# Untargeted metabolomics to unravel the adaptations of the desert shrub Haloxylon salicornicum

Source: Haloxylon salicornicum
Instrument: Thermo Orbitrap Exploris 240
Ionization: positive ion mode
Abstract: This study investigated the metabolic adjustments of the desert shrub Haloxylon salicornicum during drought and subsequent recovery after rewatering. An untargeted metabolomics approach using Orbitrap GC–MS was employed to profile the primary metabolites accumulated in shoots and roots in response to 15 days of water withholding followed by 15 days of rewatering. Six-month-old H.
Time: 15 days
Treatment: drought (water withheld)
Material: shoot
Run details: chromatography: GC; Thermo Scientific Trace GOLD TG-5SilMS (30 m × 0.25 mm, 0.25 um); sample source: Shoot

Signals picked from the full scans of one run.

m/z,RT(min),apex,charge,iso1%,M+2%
143.052,13.94,1.4e7,1,7,5
129.037,13.94,1.2e7,-,-,-
150.044,13.95,3.5e7,1,7,4
151.024,13.95,2.7e7,-,-,-
89.042,13.95,2.7e7,1,3,4
221.085,13.95,1.3e7,-,-,-
91.057,13.95,2.6e7,1,3,-
59.031,13.95,1.8e7,-,-,-
68.050,13.95,1.1e7,1,5,-
158.100,13.95,9.7e6,1,10,-
61.011,13.95,1.3e7,-,-,-
75.044,13.95,1.3e7,-,-,-
359.117,13.96,3.7e7,1,29,13
73.047,14.03,6.5e7,-,-,-
148.065,14.07,9.4e6,-,-,-
117.037,14.07,1.2e7,-,-,-
46.995,14.07,1.1e7,-,-,-
103.057,14.08,5.8e7,-,-,-
151.024,14.08,3.9e7,-,-,-
167.056,14.08,3.3e7,-,-,-
133.014,14.08,1.5e7,-,-,-
45.016,14.08,5.8e7,1,1,-
151.042,14.08,2.7e7,-,-,-
59.031,14.08,2.4e7,-,-,-
130.045,14.08,2.1e7,-,-,-
307.158,14.08,2.0e7,1,28,10
393.177,14.08,1.5e7,1,36,19
171.047,14.08,1.5e7,-,-,-
74.046,14.08,5.4e7,1,4,-
150.045,14.08,3.4e7,1,8,3
191.092,14.08,2.4e7,1,12,8
221.085,14.08,2.2e7,-,-,-
277.147,14.08,2.0e7,1,23,11
129.073,14.08,1.6e7,1,6,-
239.095,14.08,1.0e7,1,17,-
143.052,14.08,6.3e7,1,5,4
157.068,14.08,3.2e7,-,-,-
189.076,14.08,3.0e7,-,-,-
305.142,14.08,2.2e7,1,31,-
61.011,14.08,2.2e7,-,-,-
219.105,14.08,1.2e7,-,-,-
319.158,14.08,1.4e7,-,-,-
231.087,14.08,9.8e6,-,-,-
58.065,14.15,1.6e7,1,3,-
217.071,14.16,5.2e7,1,14,6
45.016,14.17,2.5e7,-,-,-
61.011,14.18,1.2e7,-,-,-
357.114,14.19,2.1e7,-,-,-
277.147,14.19,1.6e7,1,26,12
129.037,14.19,4.0e7,-,-,-
45.016,14.19,4.8e7,-,-,-
143.053,14.19,3.1e7,-,-,-
299.072,14.19,2.7e7,1,22,-
130.045,14.19,1.9e7,-,-,-
89.042,14.19,1.7e7,1,4,5
257.103,14.19,1.4e7,-,-,-
331.122,14.19,1.3e7,1,28,-
131.034,14.19,1.1e7,-,-,-
91.057,14.19,6.0e7,-,-,-
117.037,14.19,3.1e7,-,-,-
59.031,14.19,2.5e7,1,3,4
305.142,14.19,2.2e7,1,29,-
204.100,14.19,2.2e7,-,-,-
151.042,14.19,2.1e7,-,-,-
189.076,14.19,4.8e7,1,12,7
74.046,14.19,4.3e7,1,3,-
103.058,14.19,3.4e7,1,5,-
189.088,14.19,3.4e7,-,-,-
333.138,14.19,3.1e7,1,29,-
150.045,14.19,2.7e7,1,7,4
221.085,14.19,1.2e7,-,-,-
129.073,14.19,1.1e7,-,-,-
61.011,14.19,1.9e7,-,-,-
243.098,14.19,1.5e7,1,20,6
171.077,14.20,9.6e6,1,14,7
297.098,14.20,1.6e7,1,28,10
181.068,14.20,1.2e7,1,11,-
267.051,14.20,1.7e7,1,24,-
59.031,14.20,1.5e7,-,-,-
75.044,14.22,2.0e7,-,-,-
45.016,14.23,6.0e7,-,-,-
61.011,14.23,4.0e7,-,-,-
75.044,14.23,4.0e7,1,4,-
113.042,14.23,1.1e7,-,-,-
150.045,14.24,3.8e7,-,-,-
232.095,14.24,1.1e7,1,21,-
129.037,14.24,2.8e7,-,-,-
257.102,14.24,2.5e7,-,-,-
450.211,14.24,2.4e7,-,-,-
169.068,14.24,1.8e7,-,-,-
75.044,14.24,4.9e7,-,-,-
191.092,14.24,4.0e7,1,12,7
59.031,14.24,3.3e7,-,-,-
143.053,14.24,2.2e7,1,5,7
77.005,14.24,1.1e7,-,-,-
163.061,14.24,1.1e7,-,-,-
61.011,14.24,4.4e7,-,-,-
74.050,14.24,4.2e7,-,-,-
305.142,14.24,4.0e7,1,26,14
133.014,14.24,2.8e7,-,-,-
